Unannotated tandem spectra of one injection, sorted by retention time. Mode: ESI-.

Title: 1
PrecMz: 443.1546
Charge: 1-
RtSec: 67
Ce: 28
mz_array: [112.9860, 68.9949, 217.2237, 61.9883, 112.9941, 205.0927, 54.0303]
intensity_array: [100, 29, 17, 14, 13, 8, 7]

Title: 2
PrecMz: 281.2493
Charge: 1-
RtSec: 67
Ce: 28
mz_array: [281.2491, 281.1762, 281.2156, 281.1423, 281.1039, 281.2769]
intensity_array: [100, 4, 3, 3, 3, 1]

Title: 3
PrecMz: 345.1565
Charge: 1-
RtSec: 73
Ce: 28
mz_array: [345.1530, 112.9859, 215.8034, 215.8241, 280.9844, 99.0455, 57.0346, 71.0132, 299.1496, 135.1615]
intensity_array: [100, 36, 30, 24, 23, 23, 22, 19, 18, 17]

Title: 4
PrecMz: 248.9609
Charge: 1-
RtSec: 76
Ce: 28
mz_array: [112.9860]
intensity_array: [100]

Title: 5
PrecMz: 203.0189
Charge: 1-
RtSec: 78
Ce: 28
mz_array: [135.0316, 92.0258, 136.0361]
intensity_array: [100, 4, 2]

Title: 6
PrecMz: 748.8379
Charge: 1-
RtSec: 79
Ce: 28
mz_array: [112.9859, 102.9571, 248.9606, 104.9542, 306.9192, 238.9315, 180.9736, 92.9283, 316.9485, 300.9566]
intensity_array: [100, 57, 25, 23, 22, 20, 13, 12, 11, 10]

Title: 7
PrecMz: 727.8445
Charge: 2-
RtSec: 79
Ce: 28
mz_array: [112.9860, 248.9605, 102.9572, 238.9318, 316.9492, 306.9202, 180.9727, 384.9357, 104.9540, 374.9054]
intensity_array: [100, 47, 34, 25, 24, 21, 18, 14, 10, 10]

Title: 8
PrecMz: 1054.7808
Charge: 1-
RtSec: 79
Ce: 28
mz_array: [112.9860, 102.9572, 238.9326, 248.9603, 306.9196, 646.8558, 316.9485, 300.9709, 442.8933, 510.8819]
intensity_array: [100, 50, 37, 35, 33, 23, 21, 19, 14, 12]

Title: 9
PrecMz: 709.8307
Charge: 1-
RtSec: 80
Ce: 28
mz_array: [112.9861, 102.9571, 92.9284, 228.9042, 248.9611, 238.9310, 104.9543, 296.8921, 300.9471, 286.8615]
intensity_array: [100, 74, 51, 23, 22, 20, 19, 16, 13, 13]

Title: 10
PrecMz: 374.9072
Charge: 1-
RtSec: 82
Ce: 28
mz_array: [102.9572, 238.9319, 112.9860, 170.9448, 329.1618, 306.9212, 87.0091, 143.0719]
intensity_array: [100, 23, 20, 7, 6, 5, 4, 3]

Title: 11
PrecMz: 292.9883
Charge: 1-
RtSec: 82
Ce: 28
mz_array: [157.0133, 225.0010, 89.0245, 112.9860, 292.9905, 157.0371]
intensity_array: [100, 69, 16, 9, 4, 4]

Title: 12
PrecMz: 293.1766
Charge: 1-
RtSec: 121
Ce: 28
mz_array: [236.1057, 221.1549, 293.1767, 220.1471, 71.0131, 249.1863, 237.1093, 222.1585, 192.1162]
intensity_array: [100, 95, 37, 28, 8, 8, 4, 3, 3]

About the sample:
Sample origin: Mus musculus
Mass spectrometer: Thermo Q Exactive HF hybrid Orbitrap
Study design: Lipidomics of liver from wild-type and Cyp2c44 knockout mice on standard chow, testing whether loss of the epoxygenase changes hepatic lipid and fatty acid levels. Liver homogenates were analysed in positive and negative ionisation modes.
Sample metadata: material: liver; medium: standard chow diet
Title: Untargeted lipidomics of WT and Cyp2c44(-/-) mice liver.
